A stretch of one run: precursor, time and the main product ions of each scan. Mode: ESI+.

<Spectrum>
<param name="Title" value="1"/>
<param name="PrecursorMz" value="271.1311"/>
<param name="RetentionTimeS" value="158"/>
<mass>271.130 249.120 113.892 235.134 233.065 251.079 183.078 189.040 238.030 215.054</mass>
<int>100 8 7 6 6 6 5 5 5 4</int>
</Spectrum>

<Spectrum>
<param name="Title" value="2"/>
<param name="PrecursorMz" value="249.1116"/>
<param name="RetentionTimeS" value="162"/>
<mass>249.110 159.083 171.085 173.052 204.080 173.096 239.067 146.072 236.069 187.026</mass>
<int>100 35 13 12 12 10 10 9 9 9</int>
</Spectrum>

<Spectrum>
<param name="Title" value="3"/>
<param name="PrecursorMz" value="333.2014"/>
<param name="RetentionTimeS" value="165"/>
<mass>149.059 89.059 133.087 150.063 177.110 241.083 249.119 163.026 315.174 101.058</mass>
<int>100 21 11 9 5 4 4 3 3 3</int>
</Spectrum>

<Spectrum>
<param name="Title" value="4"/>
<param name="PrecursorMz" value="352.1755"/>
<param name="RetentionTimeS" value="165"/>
<mass>352.175 330.160 233.069 251.079 146.057 330.671 319.119 207.055 329.074 344.192</mass>
<int>100 6 5 5 4 4 3 3 3 3</int>
</Spectrum>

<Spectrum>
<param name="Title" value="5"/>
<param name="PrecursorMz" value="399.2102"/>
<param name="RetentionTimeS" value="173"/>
<mass>399.209 396.702 89.060 397.207 133.085 349.187 393.215 388.219 397.704 225.122</mass>
<int>100 18 11 7 6 4 4 4 3 3</int>
</Spectrum>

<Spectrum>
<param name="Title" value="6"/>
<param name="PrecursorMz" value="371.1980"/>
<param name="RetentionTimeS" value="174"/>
<mass>89.059 133.084 371.193 348.164 129.053 131.084 87.042 369.118 269.138 251.122</mass>
<int>100 35 26 23 21 18 17 17 16 16</int>
</Spectrum>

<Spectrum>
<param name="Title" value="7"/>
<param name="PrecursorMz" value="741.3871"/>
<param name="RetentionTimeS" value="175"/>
<mass>741.388 738.430 177.111 737.435 423.183 720.404 89.059 507.143 301.168 230.119</mass>
<int>100 3 2 1 1 1 1 1 1 1</int>
</Spectrum>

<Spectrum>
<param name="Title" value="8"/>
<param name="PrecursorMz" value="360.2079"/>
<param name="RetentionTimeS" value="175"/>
<mass>163.076 89.060 133.088 166.088 188.100 144.077 351.706 210.115 337.168 351.207</mass>
<int>100 91 44 44 34 34 26 26 25 22</int>
</Spectrum>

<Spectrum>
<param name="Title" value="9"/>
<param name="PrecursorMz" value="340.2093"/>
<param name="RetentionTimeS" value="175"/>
<mass>89.059 133.086 338.108 177.110 102.068 155.099 124.082 163.075 146.094 221.141</mass>
<int>100 89 29 29 28 23 14 13 11 9</int>
</Spectrum>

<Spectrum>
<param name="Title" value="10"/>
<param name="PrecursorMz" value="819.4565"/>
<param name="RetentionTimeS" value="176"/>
<mass>819.457 815.501 133.086 816.504 89.061 816.349 90.064 817.506 815.360 177.112</mass>
<int>100 3 2 2 2 1 1 1 1 1</int>
</Spectrum>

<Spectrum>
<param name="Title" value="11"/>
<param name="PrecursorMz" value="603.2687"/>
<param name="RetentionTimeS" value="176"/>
<mass>415.164 263.080 245.070 416.168 227.059 209.048 433.173 264.086 417.170 246.073</mass>
<int>100 42 34 23 18 5 5 4 3 3</int>
</Spectrum>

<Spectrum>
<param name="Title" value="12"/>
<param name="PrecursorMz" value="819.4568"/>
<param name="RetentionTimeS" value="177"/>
<mass>819.457 815.508 816.511 89.059 133.087 816.355 815.366 255.055 817.508 798.488</mass>
<int>100 5 3 2 2 2 1 1 1 1</int>
</Spectrum>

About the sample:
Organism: Homo sapiens
Mass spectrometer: maXis
Material: feces
Data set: Danone fermentation study
Tags: fecal, fermentation, fermented foods
